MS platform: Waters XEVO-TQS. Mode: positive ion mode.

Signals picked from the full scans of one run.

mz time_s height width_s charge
154.750 564 3.2e7 8 -
473.236 564 3.2e7 6 -
154.814 564 3.2e7 6 -
155.006 564 3.2e7 6 -
155.134 564 3.1e7 6 -
472.980 564 2.8e7 6 -
473.428 564 2.8e7 6 -
473.492 564 2.7e7 6 -
473.556 564 2.5e7 6 -
155.262 564 2.4e7 6 -
472.852 564 2.3e7 6 -
473.620 564 2.2e7 6 -
473.684 564 2.2e7 6 -
473.748 564 2.2e7 6 -
473.812 564 2.1e7 8 -
148.410 564 2.1e7 8 -
155.326 564 2.0e7 6 -
473.876 564 1.5e7 8 -
223.973 564 1.5e7 6 -
143.928 564 1.5e7 8 -
224.101 564 1.5e7 6 -
474.068 564 1.3e7 6 -
473.940 564 1.3e7 6 -
474.965 564 1.3e7 8 -
224.165 564 1.3e7 6 -
224.293 564 1.1e7 6 -
100.060 564 1.1e7 10 -
474.132 564 1.0e7 8 -
475.029 564 1.0e7 8 -
234.026 570 5.6e7 14 -
233.962 570 5.5e7 14 -
233.898 570 5.4e7 14 -
233.770 570 5.2e7 14 -
235.947 570 5.1e7 14 -
233.834 570 5.1e7 14 -
234.090 570 4.9e7 14 -
233.642 570 4.8e7 14 -
235.819 570 4.8e7 16 -
235.883 570 4.8e7 14 -
233.706 570 4.8e7 14 -
